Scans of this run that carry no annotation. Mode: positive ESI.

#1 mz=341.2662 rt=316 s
intermediate [5–25 %] at m/z 96.0885 144.0436 148.0956 162.0574 171.1444 184.0755 214.1255 215.0966 254.1456 272.1762 324.2229.
dominant [> 25 %] at m/z 79.0500 105.0741 135.1136 158.0626 159.0691 160.0693 172.0797 176.0742 183.0627 187.0929 188.0707 196.0826 198.0938 199.1027 252.1477 298.2853 325.2324.

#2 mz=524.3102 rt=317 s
minor [≤ 5 %] at m/z 129.9843 154.1365 173.1432 241.0281 263.0526 266.1528 287.1167 381.9655 391.2144 438.2776 451.2358.
intermediate [5–25 %] at m/z 101.0558 135.1062 153.1275 171.1361 177.0082 183.0004 245.1024 260.1351 305.1112 306.1332 313.1291 358.1893 417.2260 433.2707.
dominant [> 25 %] at m/z 211.1329 357.1909 381.2619.

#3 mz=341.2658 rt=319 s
intermediate [5–25 %] at m/z 130.0715 160.0680 175.0606 176.0701 177.0736 183.0674 185.0789 200.1069 213.1192 228.1425 241.1368 249.0498 252.1374 254.1505 312.2272 323.2135 325.2450.
dominant [> 25 %] at m/z 158.0576 159.0702 162.0558 172.0770 173.0789 184.0736 186.0794 198.0938 199.0955 244.1369 324.2304.

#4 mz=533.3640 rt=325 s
intermediate [5–25 %] at m/z 79.0555 95.0850 108.0875 112.1136 119.0894 120.0861 136.1154 137.1334 146.0623 154.1304 155.1429 161.1337 163.1442 164.1516 172.1378 179.1404 180.1468 198.1853 199.1736 218.1262 271.1880 321.1878 531.3802 533.3664.
dominant [> 25 %] at m/z 135.1169 153.1276 171.1374 181.1554.

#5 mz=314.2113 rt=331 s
minor [≤ 5 %] at m/z 128.0439 170.1035 258.2774 272.1759.
intermediate [5–25 %] at m/z 107.0564 118.0623 146.0596 147.0614 159.0688 170.1783 174.0558 176.0656 184.0797 186.0544 187.0527 188.0747 189.0781 196.0735 198.0869 199.0646 200.1021 202.1646 215.0871 216.0935 298.2190 312.2358.
dominant [> 25 %] at m/z 175.0643 314.2155.

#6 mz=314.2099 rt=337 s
minor [≤ 5 %] at m/z 93.0698 158.0546 196.0737 202.1023 226.0869.
intermediate [5–25 %] at m/z 126.0110 144.0436 146.0512 147.0683 175.0620 176.0674 182.0617 184.0712 186.0544 187.0668 188.0695 189.0755 197.0835 198.0913 200.0696 201.0766 203.0882 214.0788 230.1108 284.2532 306.1415 312.1966.
dominant [> 25 %] at m/z 314.2112.

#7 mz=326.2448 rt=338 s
intermediate [5–25 %] at m/z 114.0320 129.0486 158.9935 159.0611 161.0739 168.0813 172.0721 173.0844 185.0795 187.0929 200.1106 212.1062 223.7544 226.1252 242.1575 245.1024 259.0772 273.1304 296.1864 324.2375.
dominant [> 25 %] at m/z 184.0820 326.2490.

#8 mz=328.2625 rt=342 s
minor [≤ 5 %] at m/z 116.9842 159.1379 169.0741 187.0751 200.0926 221.1112 247.1219 265.0408.
intermediate [5–25 %] at m/z 146.0315 151.0028 157.0781 159.0710 168.0727 173.0816 175.0604 184.0757 185.0891 186.0941 197.0832 215.1149 273.1440 281.1447 282.1931.
dominant [> 25 %] at m/z 172.0768 326.2476 328.2649.

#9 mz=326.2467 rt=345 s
minor [≤ 5 %] at m/z 146.0555 158.0945 160.0642 178.0333 186.0869 186.2133 206.0235 214.1067 227.0847 274.2622 281.0810 324.2686.
intermediate [5–25 %] at m/z 159.0692 168.0828 172.0716 173.0816 174.0417 185.0138 198.0930 200.1015.
dominant [> 25 %] at m/z 184.0757 185.0843 326.2478.

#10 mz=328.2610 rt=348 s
minor [≤ 5 %] at m/z 83.0433 98.0098 146.0274 168.0810 175.0648 176.0739 182.0907 188.0966 191.0396 193.0947 195.1106 212.1059 237.1150 242.1571 249.1099 254.1451 267.9961 273.1400 326.3632.
intermediate [5–25 %] at m/z 159.0698 172.0762 173.0765 184.0757 185.0859 186.0936 198.0898.
dominant [> 25 %] at m/z 326.2449 328.2638.

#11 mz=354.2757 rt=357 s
intermediate [5–25 %] at m/z 84.0802 159.0733 173.0922 186.0980 243.1594 338.2344 352.2683.
dominant [> 25 %] at m/z 172.0691 354.2778.

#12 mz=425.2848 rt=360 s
intermediate [5–25 %] at m/z 171.0773 173.0253 187.9741 250.9642 266.9847 289.0030 293.0130 300.0044 306.0181 307.0153 320.9996 321.1421.
dominant [> 25 %] at m/z 425.2836.

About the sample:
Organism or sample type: Pseudomonas aeruginosa
Acquired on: microTOF LC
Extract: ethyl acetate/methanol
Strain: PA14
Genotype: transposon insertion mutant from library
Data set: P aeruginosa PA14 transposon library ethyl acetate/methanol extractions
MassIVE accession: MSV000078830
